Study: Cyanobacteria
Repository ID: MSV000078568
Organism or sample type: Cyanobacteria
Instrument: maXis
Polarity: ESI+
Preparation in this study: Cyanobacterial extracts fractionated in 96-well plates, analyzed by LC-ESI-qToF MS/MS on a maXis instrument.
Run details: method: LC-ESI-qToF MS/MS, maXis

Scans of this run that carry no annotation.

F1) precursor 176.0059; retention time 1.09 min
idx,MZ,relative abundance
1,53.073,69
2,97.992,999
3,98.992,159
4,100.939,71
5,101.001,187
6,104.006,49
7,106.978,48
8,106.999,504
9,108.990,64
10,116.004,410
11,117.004,85
12,117.053,59
13,125.007,63
14,129.994,65
15,132.005,51
16,134.977,64
17,137.000,616
18,137.052,61
19,137.998,89
20,138.953,51
21,139.002,77
22,140.006,45
23,146.005,570
24,147.004,73
25,147.996,81
26,157.961,49
27,158.119,51

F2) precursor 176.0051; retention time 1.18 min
idx,MZ,relative abundance
1,90.982,55
2,97.993,731
3,98.993,62
4,101.001,449
5,107.000,463
6,107.995,70
7,114.987,54
8,116.004,298
9,117.007,126
10,125.006,54
11,126.009,67
12,131.974,55
13,132.042,50
14,133.975,63
15,134.921,58
16,134.955,45
17,135.991,46
18,137.000,999
19,137.999,150
20,138.995,70
21,139.049,52
22,140.945,49
23,146.005,604
24,147.003,104
25,147.997,54
26,150.946,48
27,150.963,71
28,156.954,46
29,158.955,99
30,159.003,58
31,159.946,45
32,167.940,48
33,174.076,50

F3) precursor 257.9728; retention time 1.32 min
idx,MZ,relative abundance
1,87.993,76
2,101.950,64
3,102.929,40
4,125.078,52
5,134.955,135
6,136.947,56
7,139.147,42
8,149.130,60
9,150.953,67
10,151.950,53
11,152.961,49
12,153.993,42
13,161.945,40
14,164.971,57
15,166.943,60
16,178.944,999
17,179.945,151
18,180.943,111
19,180.982,46
20,182.953,61
21,182.974,48
22,188.068,41
23,189.161,44
24,196.957,158
25,197.974,41
26,198.951,55
27,203.996,62
28,208.108,60
29,212.997,47
30,218.967,50
31,238.927,31
32,240.158,68
33,241.951,44
34,256.261,48

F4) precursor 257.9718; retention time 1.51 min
idx,MZ,relative abundance
1,88.973,74
2,101.938,82
3,105.143,85
4,105.918,76
5,109.099,65
6,118.945,73
7,132.938,107
8,132.957,88
9,134.954,298
10,135.889,63
11,136.951,70
12,150.103,66
13,151.933,102
14,151.953,70
15,153.086,74
16,163.031,83
17,167.138,80
18,169.939,80
19,173.948,74
20,176.948,66
21,178.171,63
22,178.796,68
23,178.945,999
24,179.942,117
25,179.963,145
26,180.945,68
27,196.954,80
28,197.972,74
29,212.951,68
30,221.214,65
31,227.138,66
32,236.940,63
33,238.883,66
34,241.137,70
35,254.938,73
36,256.264,83

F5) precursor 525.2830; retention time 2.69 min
idx,MZ,relative abundance
1,134.088,81
2,154.990,60
3,173.088,84
4,194.931,57
5,201.090,67
6,211.104,73
7,231.091,49
8,263.125,62
9,271.075,55
10,307.154,74
11,311.168,52
12,315.007,55
13,329.173,60
14,331.064,63
15,331.097,59
16,336.059,57
17,366.915,49
18,389.125,52
19,391.114,63
20,422.027,57
21,430.756,63
22,440.197,57
23,441.162,63
24,442.953,73
25,446.037,50
26,483.690,55
27,505.221,57
28,505.323,59
29,522.346,52
30,523.247,55
31,525.286,999

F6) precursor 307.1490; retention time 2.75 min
idx,MZ,relative abundance
1,117.066,51
2,118.063,55
3,122.012,68
4,125.103,66
5,141.025,60
6,149.962,67
7,152.938,51
8,164.098,53
9,169.097,66
10,181.065,78
11,189.124,67
12,193.085,59
13,200.109,53
14,203.068,54
15,209.122,59
16,211.208,62
17,214.988,112
18,225.142,54
19,228.066,51
20,231.009,54
21,236.973,67
22,238.102,71
23,241.112,53
24,250.095,62
25,256.035,54
26,259.922,55
27,287.039,55
28,288.146,55
29,288.194,56
30,290.146,59
31,290.174,53
32,292.143,54
33,300.807,71
34,305.135,258
35,305.249,55
36,307.149,999

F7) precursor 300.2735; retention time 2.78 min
idx,MZ,relative abundance
1,104.052,40
2,111.042,40
3,112.121,50
4,140.144,73
5,154.092,44
6,162.971,61
7,178.163,46
8,179.078,45
9,180.977,87
10,181.089,40
11,183.101,48
12,213.113,42
13,220.934,44
14,221.128,39
15,222.937,43
16,223.098,42
17,223.134,39
18,225.115,51
19,240.988,80
20,241.081,42
21,250.155,46
22,256.096,53
23,257.125,42
24,257.250,72
25,260.086,48
26,263.732,94
27,266.753,50
28,267.030,43
29,281.205,52
30,282.247,41
31,291.780,54
32,298.166,54
33,300.276,999

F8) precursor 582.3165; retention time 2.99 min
idx,MZ,relative abundance
1,124.081,68
2,133.085,85
3,150.085,55
4,167.115,56
5,168.108,84
6,193.107,66
7,212.130,52
8,232.127,55
9,247.164,52
10,252.143,84
11,274.174,66
12,279.210,56
13,280.165,74
14,282.151,60
15,301.152,999
16,302.153,176
17,315.157,101
18,322.135,75
19,323.170,58
20,324.180,60
21,330.141,62
22,334.177,54
23,353.188,90
24,356.175,52
25,469.211,53
26,486.768,72
27,493.598,55
28,493.781,67
29,543.685,55
30,559.809,56
31,575.313,101
32,576.310,80
33,579.373,272
34,580.219,52
35,580.380,134
36,582.316,204

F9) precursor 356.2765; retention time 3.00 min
idx,MZ,relative abundance
1,111.045,94
2,134.102,74
3,140.138,71
4,143.108,82
5,145.062,79
6,162.049,73
7,167.066,100
8,172.076,86
9,177.075,79
10,178.091,76
11,180.947,73
12,187.111,89
13,189.123,71
14,197.094,69
15,210.186,77
16,235.038,76
17,237.249,84
18,255.176,89
19,262.183,73
20,263.138,71
21,277.085,71
22,291.107,73
23,294.066,71
24,297.252,69
25,301.135,103
26,303.055,69
27,311.179,89
28,312.215,89
29,317.066,71
30,317.882,81
31,321.020,69
32,331.311,74
33,336.252,74
34,339.185,74
35,354.276,131
36,356.277,999

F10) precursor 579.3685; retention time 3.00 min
idx,MZ,relative abundance
1,100.110,168
2,100.127,98
3,133.087,87
4,140.104,127
5,145.104,96
6,168.101,119
7,182.103,95
8,208.106,134
9,221.129,88
10,259.115,85
11,294.834,113
12,299.945,91
13,301.151,999
14,302.154,393
15,303.162,93
16,303.192,119
17,306.196,114
18,311.144,83
19,324.703,91
20,334.171,124
21,344.154,109
22,349.189,90
23,367.708,85
24,376.203,100
25,410.180,87
26,414.229,132
27,479.776,85
28,491.668,85
29,493.779,129
30,519.225,87
31,548.326,88
32,561.805,83
33,574.861,90
34,575.311,170
35,577.332,315
36,579.375,632

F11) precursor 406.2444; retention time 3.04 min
idx,MZ,relative abundance
1,53.038,71
2,128.880,67
3,133.067,80
4,152.044,76
5,156.137,85
6,207.101,64
7,215.100,70
8,223.118,188
9,227.110,85
10,233.111,64
11,236.144,96
12,260.199,66
13,280.140,166
14,281.144,67
15,285.000,67
16,291.155,71
17,301.146,67
18,307.145,67
19,311.186,73
20,325.098,98
21,328.657,69
22,337.129,67
23,350.738,89
24,359.137,106
25,362.085,66
26,365.251,69
27,369.191,69
28,387.196,95
29,388.203,82
30,395.670,67
31,396.216,70
32,403.168,67
33,403.304,67
34,404.176,111
35,404.238,105
36,406.247,999

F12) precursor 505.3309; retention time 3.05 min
idx,MZ,relative abundance
1,94.878,81
2,107.087,103
3,153.069,74
4,172.102,76
5,191.053,77
6,193.096,76
7,207.141,76
8,223.042,79
9,223.140,103
10,225.085,89
11,247.230,74
12,251.123,79
13,255.135,94
14,265.105,77
15,267.121,76
16,277.092,91
17,309.142,91
18,311.154,86
19,317.123,74
20,334.215,89
21,372.249,77
22,405.221,96
23,406.203,77
24,430.116,76
25,434.221,82
26,475.023,76
27,485.285,91
28,486.286,96
29,486.334,88
30,489.750,106
31,495.254,76
32,496.273,94
33,501.981,79
34,503.239,173
35,503.296,177
36,505.330,999

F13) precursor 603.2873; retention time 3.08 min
idx,MZ,relative abundance
1,150.090,190
2,155.000,65
3,166.093,93
4,168.099,127
5,208.091,72
6,217.124,76
7,243.150,125
8,257.097,76
9,261.118,113
10,273.124,66
11,291.953,78
12,295.094,67
13,295.131,65
14,298.172,84
15,310.154,72
16,334.171,116
17,335.174,62
18,349.679,69
19,412.153,67
20,455.741,63
21,458.213,71
22,510.738,165
23,511.243,104
24,522.541,72
25,536.781,82
26,538.670,66
27,572.753,66
28,582.317,112
29,582.816,111
30,593.310,999
31,593.809,478
32,594.318,112
33,595.967,65
34,600.216,65
35,601.331,141
36,603.286,277

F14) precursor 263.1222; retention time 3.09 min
idx,MZ,relative abundance
1,78.911,90
2,97.992,56
3,101.111,56
4,105.074,52
5,109.096,53
6,114.056,77
7,129.086,148
8,135.076,53
9,136.987,60
10,140.072,57
11,142.076,52
12,144.043,66
13,145.100,49
14,147.078,80
15,149.093,77
16,163.014,80
17,165.112,114
18,169.989,54
19,173.101,91
20,191.099,53
21,196.098,81
22,205.087,53
23,211.061,61
24,217.964,68
25,219.079,58
26,220.123,54
27,222.059,65
28,222.097,52
29,223.089,58
30,225.181,78
31,233.074,50
32,233.990,82
33,244.973,68
34,261.129,187
35,261.233,164
36,263.124,999

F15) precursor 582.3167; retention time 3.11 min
idx,MZ,relative abundance
1,113.074,101
2,140.107,221
3,150.090,190
4,151.094,93
5,168.101,153
6,177.115,64
7,190.124,64
8,193.110,61
9,226.956,56
10,261.124,105
11,282.155,62
12,303.097,59
13,327.860,65
14,334.176,156
15,335.175,96
16,337.194,104
17,352.190,97
18,356.209,62
19,436.240,158
20,437.239,65
21,457.986,75
22,459.977,57
23,485.270,85
24,490.268,71
25,493.776,117
26,494.278,117
27,494.782,115
28,503.999,82
29,526.796,77
30,527.301,135
31,537.251,61
32,559.795,57
33,568.325,115
34,568.828,70
35,569.323,120
36,582.322,999

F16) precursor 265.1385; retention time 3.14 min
idx,MZ,relative abundance
1,107.050,65
2,129.087,61
3,137.031,89
4,146.991,83
5,147.112,79
6,149.096,122
7,159.106,77
8,160.949,76
9,164.904,53
10,165.048,59
11,168.061,77
12,172.063,64
13,173.132,79
14,176.009,58
15,179.104,70
16,179.144,55
17,196.100,92
18,199.139,77
19,200.109,55
20,201.178,59
21,203.139,55
22,204.173,56
23,207.101,92
24,211.133,61
25,219.097,58
26,219.176,64
27,222.860,73
28,226.057,61
29,229.131,67
30,232.072,55
31,233.074,76
32,244.064,62
33,255.135,61
34,263.123,922
35,265.140,999

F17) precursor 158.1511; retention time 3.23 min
idx,MZ,relative abundance
1,97.991,175
2,98.989,58
3,100.997,61
4,102.091,162
5,107.000,75
6,115.981,60
7,116.000,63
8,116.108,72
9,116.974,58
10,117.111,57
11,117.931,58
12,128.070,61
13,130.119,75
14,134.978,60
15,136.996,73
16,147.010,55
17,148.050,82
18,158.152,999

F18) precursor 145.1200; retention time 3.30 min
idx,MZ,relative abundance
1,99.003,67
2,102.010,84
3,103.073,388
4,103.956,86
5,104.006,72
6,104.081,70
7,105.070,95
8,105.949,51
9,105.984,79
10,106.999,93
11,109.097,75
12,114.982,72
13,115.076,86
14,116.003,67
15,117.091,151
16,121.965,58
17,122.021,77
18,123.968,95
19,123.986,70
20,131.958,260
21,133.959,95
22,141.137,82
23,145.120,999

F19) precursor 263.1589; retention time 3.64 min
idx,MZ,relative abundance
1,132.081,36
2,136.996,32
3,140.006,53
4,143.087,38
5,145.883,44
6,146.090,30
7,147.023,35
8,149.093,30
9,153.015,38
10,155.047,30
11,155.087,34
12,162.947,42
13,162.972,34
14,179.091,40
15,179.961,42
16,182.073,34
17,185.013,31
18,185.037,33
19,188.071,44
20,189.164,30
21,190.088,46
22,194.093,41
23,194.127,36
24,195.065,36
25,205.110,36
26,209.013,30
27,228.148,42
28,234.149,31
29,235.151,32
30,244.079,37
31,245.163,31
32,245.749,36
33,261.128,152
34,261.179,67
35,261.235,70
36,263.161,999

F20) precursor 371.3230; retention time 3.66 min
idx,MZ,relative abundance
1,178.096,32
2,199.108,46
3,229.071,39
4,241.064,32
5,241.103,31
6,268.262,999
7,269.265,253
8,270.269,38
9,300.673,32
10,303.147,60
11,326.132,43
12,369.184,126
13,371.325,205

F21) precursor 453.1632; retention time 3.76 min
idx,MZ,relative abundance
1,125.021,73
2,170.152,67
3,183.019,63
4,193.066,67
5,201.030,71
6,211.057,111
7,214.986,63
8,218.053,133
9,228.154,90
10,229.075,69
11,278.173,74
12,281.160,71
13,285.945,66
14,286.093,66
15,287.033,74
16,289.080,117
17,295.193,64
18,297.132,92
19,300.059,69
20,301.153,66
21,315.095,63
22,338.245,61
23,343.237,69
24,375.158,76
25,376.234,80
26,386.691,69
27,388.067,93
28,394.238,67
29,404.204,60
30,409.084,66
31,409.153,109
32,416.062,64
33,434.192,61
34,435.192,82
35,451.099,74
36,453.166,999

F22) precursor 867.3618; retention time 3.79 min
idx,MZ,relative abundance
1,144.079,48
2,148.079,47
3,208.099,38
4,223.134,33
5,230.979,37
6,248.116,36
7,270.165,36
8,289.093,36
9,293.138,37
10,357.995,31
11,378.399,43
12,437.192,138
13,438.204,68
14,439.203,40
15,445.084,31
16,452.293,31
17,453.167,999
18,454.169,124
19,455.169,66
20,456.234,32
21,457.174,48
22,527.215,39
23,624.243,33
24,639.784,37
25,652.356,34
26,806.080,36
27,810.420,35
28,849.297,32
29,855.213,38

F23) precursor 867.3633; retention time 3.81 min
idx,MZ,relative abundance
1,133.091,34
2,161.050,35
3,225.011,51
4,245.063,41
5,295.121,39
6,310.249,41
7,313.176,39
8,330.120,35
9,362.938,39
10,395.238,36
11,398.653,33
12,410.853,48
13,423.742,46
14,437.192,118
15,438.186,66
16,440.201,34
17,449.115,34
18,450.225,45
19,453.164,999
20,454.165,269
21,454.221,33
22,455.167,281
23,463.288,38
24,506.842,43
25,640.016,39
26,641.336,34
27,652.321,39
28,655.716,33
29,658.818,34
30,664.080,38
31,664.645,35
32,762.320,36
33,824.556,39
34,824.899,38
35,825.431,39
36,831.595,48

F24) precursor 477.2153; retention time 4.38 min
idx,MZ,relative abundance
1,107.085,79
2,148.006,101
3,154.941,83
4,205.081,79
5,225.085,79
6,227.180,91
7,256.032,99
8,259.085,93
9,264.188,85
10,267.130,85
11,273.225,81
12,282.913,107
13,312.113,87
14,319.181,105
15,321.137,77
16,325.352,89
17,333.989,77
18,348.909,83
19,354.028,109
20,366.289,89
21,389.682,111
22,400.378,91
23,414.163,93
24,417.207,107
25,433.163,178
26,434.167,91
27,434.232,109
28,450.651,103
29,454.186,85
30,458.868,79
31,459.239,79
32,459.282,85
33,474.270,129
34,475.237,158
35,475.352,83
36,477.215,999

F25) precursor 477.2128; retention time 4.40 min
idx,MZ,relative abundance
1,105.066,51
2,129.992,52
3,133.055,47
4,135.113,57
5,165.050,44
6,166.103,54
7,177.117,53
8,211.064,42
9,243.057,41
10,243.138,43
11,244.932,42
12,247.126,48
13,249.108,53
14,261.220,53
15,270.970,44
16,275.120,41
17,293.216,47
18,305.127,38
19,310.094,55
20,331.147,40
21,343.905,41
22,351.121,46
23,379.760,36
24,392.457,38
25,401.241,33
26,415.996,37
27,421.114,40
28,430.153,40
29,432.662,40
30,433.148,121
31,434.143,52
32,441.337,43
33,455.851,46
34,462.187,51
35,475.242,29
36,477.215,999

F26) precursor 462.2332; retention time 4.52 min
idx,MZ,relative abundance
1,157.096,56
2,158.003,60
3,183.184,54
4,189.068,54
5,203.071,74
6,217.931,56
7,219.091,60
8,222.150,61
9,227.054,71
10,263.157,61
11,265.127,71
12,314.873,91
13,323.145,66
14,325.195,96
15,336.201,53
16,345.209,51
17,347.250,56
18,361.048,56
19,365.098,50
20,366.322,74
21,371.105,50
22,375.115,61
23,375.296,63
24,379.142,63
25,386.233,64
26,389.164,66
27,394.910,59
28,414.204,63
29,419.132,53
30,422.284,56
31,428.260,63
32,442.668,59
33,451.713,66
34,460.068,83
35,460.239,53
36,462.238,999

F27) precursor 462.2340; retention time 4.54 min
idx,MZ,relative abundance
1,76.933,67
2,133.083,54
3,153.091,59
4,179.094,59
5,185.113,48
6,199.145,45
7,219.000,51
8,219.020,47
9,222.946,56
10,224.763,48
11,265.900,46
12,267.222,46
13,311.140,48
14,314.679,62
15,319.058,45
16,321.109,64
17,324.865,53
18,326.916,80
19,332.667,69
20,336.187,45
21,341.197,46
22,349.200,52
23,369.898,67
24,377.095,47
25,379.150,64
26,382.253,53
27,383.223,61
28,392.880,59
29,397.203,68
30,403.196,47
31,410.240,48
32,443.251,46
33,455.163,51
34,459.206,45
35,460.675,50
36,462.235,999

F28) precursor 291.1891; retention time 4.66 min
idx,MZ,relative abundance
1,113.057,48
2,121.027,62
3,121.099,50
4,134.122,51
5,136.973,53
6,139.135,53
7,149.015,44
8,160.135,164
9,185.094,60
10,191.140,56
11,197.007,55
12,208.073,48
13,214.126,47
14,214.922,51
15,219.200,51
16,222.130,47
17,223.059,47
18,227.183,57
19,236.205,41
20,243.092,39
21,247.214,41
22,248.063,44
23,249.143,42
24,253.050,53
25,255.183,39
26,261.066,39
27,272.108,43
28,272.158,43
29,273.184,50
30,273.215,41
31,275.190,41
32,281.977,62
33,286.039,41
34,289.132,45
35,289.180,81
36,291.192,999

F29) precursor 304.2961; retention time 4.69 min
idx,MZ,relative abundance
1,58.928,49
2,91.052,67
3,99.078,59
4,121.106,48
5,135.079,65
6,146.989,51
7,155.147,52
8,159.008,52
9,165.084,62
10,182.125,57
11,183.112,55
12,193.044,60
13,212.234,106
14,225.089,53
15,227.091,52
16,235.099,60
17,241.227,60
18,246.867,52
19,249.174,59
20,251.192,52
21,256.931,41
22,257.148,60
23,263.084,51
24,274.201,78
25,283.058,47
26,284.214,47
27,289.141,59
28,294.838,53
29,301.022,49
30,302.148,48
31,304.298,999

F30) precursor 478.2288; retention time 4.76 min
idx,MZ,relative abundance
1,135.078,7
2,158.960,6
3,182.971,8
4,198.939,7
5,205.104,8
6,217.118,7
7,226.177,8
8,228.818,7
9,234.065,6
10,239.092,7
11,255.166,6
12,268.218,7
13,274.899,8
14,276.075,8
15,296.154,8
16,307.154,6
17,309.198,7
18,319.082,7
19,323.810,6
20,332.180,10
21,334.404,7
22,337.973,7
23,353.116,8
24,368.040,9
25,403.139,6
26,413.184,7
27,424.947,7
28,433.221,6
29,442.320,6
30,462.376,7
31,472.233,7
32,473.657,7
33,474.099,8
34,475.300,8
35,476.364,6
36,478.232,999

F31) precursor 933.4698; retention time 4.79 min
idx,MZ,relative abundance
1,478.231,999
2,479.235,317
3,480.229,341
4,481.234,63

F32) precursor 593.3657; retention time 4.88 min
idx,MZ,relative abundance
1,149.094,70
2,155.105,46
3,195.095,41
4,207.098,103
5,211.065,50
6,291.188,36
7,292.189,31
8,307.158,138
9,308.159,71
10,309.203,999
11,310.208,123
12,311.204,31
13,325.167,65
14,327.193,45

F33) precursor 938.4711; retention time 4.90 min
idx,MZ,relative abundance
1,478.233,866
2,479.235,548
3,480.230,999
4,481.231,232
5,482.231,54

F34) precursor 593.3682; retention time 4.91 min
idx,MZ,relative abundance
1,149.090,73
2,155.074,37
3,155.102,45
4,179.038,47
5,183.101,38
6,184.231,39
7,205.120,45
8,207.100,354
9,211.063,70
10,221.113,48
11,233.183,37
12,237.038,35
13,291.212,40
14,307.155,178
15,308.161,46
16,309.203,999
17,310.204,165
18,311.211,97
19,325.162,64
20,331.133,37
21,341.160,35
22,343.183,39
23,346.119,37
24,380.166,41
25,404.135,43
26,442.136,37
27,466.253,36
28,479.265,48
29,479.305,43
30,480.277,45
31,519.261,35
32,527.306,43
33,575.354,35
34,576.369,37
35,591.332,52
36,591.819,37

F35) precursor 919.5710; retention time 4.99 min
idx,MZ,relative abundance
1,130.042,313
2,165.009,313
3,199.068,313
4,217.083,279
5,226.953,320
6,253.108,279
7,285.905,428
8,307.153,788
9,313.171,279
10,327.154,387
11,331.083,333
12,331.154,435
13,333.223,333
14,341.937,285
15,343.182,272
16,353.161,272
17,363.146,279
18,383.176,313
19,423.267,285
20,441.192,299
21,494.953,360
22,502.259,347
23,507.268,272
24,515.780,279
25,519.259,333
26,543.309,272
27,565.975,353
28,599.361,292
29,611.391,292
30,633.363,999
31,634.355,401
32,638.346,428
33,639.369,415
34,650.954,347
35,789.980,401
36,805.589,367

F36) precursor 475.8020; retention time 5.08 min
idx,MZ,relative abundance
1,102.989,336
2,147.080,359
3,173.083,420
4,177.112,343
5,221.131,313
6,225.127,412
7,226.949,351
8,230.139,305
9,233.195,564
10,239.148,343
11,240.177,397
12,252.206,343
13,261.140,305
14,276.145,343
15,281.125,351
16,282.181,420
17,304.186,320
18,314.174,305
19,316.995,359
20,350.171,343
21,351.127,351
22,387.155,297
23,389.082,351
24,394.898,381
25,410.172,343
26,411.228,999
27,411.734,397
28,412.230,435
29,421.213,442
30,431.235,343
31,458.127,328
32,464.813,435
33,472.406,336
34,472.761,366
35,473.279,397
36,473.337,366

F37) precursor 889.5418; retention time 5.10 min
idx,MZ,relative abundance
1,110.130,79
2,128.061,72
3,171.124,75
4,220.957,73
5,229.129,72
6,235.093,83
7,242.103,86
8,273.124,88
9,301.180,73
10,337.180,86
11,367.277,92
12,375.200,84
13,418.155,97
14,424.877,79
15,445.210,77
16,475.305,72
17,499.026,81
18,537.341,83
19,537.987,77
20,611.332,73
21,651.589,81
22,655.002,123
23,703.845,84
24,707.837,75
25,734.788,83
26,760.743,79
27,791.029,79
28,798.762,75
29,810.075,92
30,860.821,77
31,875.942,84
32,885.469,77
33,885.605,118
34,886.392,75
35,886.577,83
36,889.545,999

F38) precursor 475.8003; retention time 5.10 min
idx,MZ,relative abundance
1,133.085,771
2,135.083,400
3,165.096,580
4,195.098,438
5,199.100,390
6,210.125,514
7,233.098,466
8,240.115,419
9,243.154,580
10,248.110,438
11,262.096,409
12,313.018,409
13,317.031,428
14,320.970,409
15,331.205,361
16,332.166,542
17,338.167,390
18,340.261,552
19,348.219,466
20,358.206,466
21,364.201,523
22,369.129,400
23,369.898,457
24,401.232,380
25,407.198,371
26,409.253,380
27,412.230,476
28,413.225,447
29,415.137,371
30,433.135,428
31,451.240,476
32,458.298,371
33,467.285,999
34,467.793,542
35,473.268,390
36,474.182,419

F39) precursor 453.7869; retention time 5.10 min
idx,MZ,relative abundance
1,111.040,428
2,133.087,459
3,134.062,418
4,159.111,438
5,164.070,612
6,165.087,408
7,165.117,459
8,166.090,601
9,171.071,612
10,175.115,449
11,188.112,550
12,210.112,510
13,221.134,520
14,223.940,459
15,233.189,418
16,243.116,500
17,243.154,469
18,259.211,530
19,280.018,449
20,302.148,540
21,319.104,418
22,348.226,418
23,378.170,489
24,386.734,438
25,387.239,581
26,389.208,999
27,389.388,642
28,389.718,438
29,390.229,560
30,394.234,418
31,400.738,469
32,410.144,438
33,424.222,764
34,445.286,479
35,445.777,469
36,451.213,897

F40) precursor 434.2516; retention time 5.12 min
idx,MZ,relative abundance
1,91.054,92
2,107.985,73
3,121.067,126
4,134.086,82
5,146.093,91
6,155.095,154
7,177.120,71
8,178.110,87
9,180.110,86
10,199.094,78
11,226.117,92
12,232.124,78
13,241.137,87
14,300.152,71
15,311.172,89
16,329.144,71
17,331.166,91
18,333.143,71
19,348.219,86
20,350.410,94
21,351.126,73
22,353.850,71
23,354.228,84
24,367.201,139
25,369.142,76
26,379.034,74
27,388.147,76
28,391.047,76
29,398.263,81
30,423.259,78
31,423.767,95
32,431.772,74
33,431.963,89
34,432.290,73
35,432.750,76
36,434.255,999
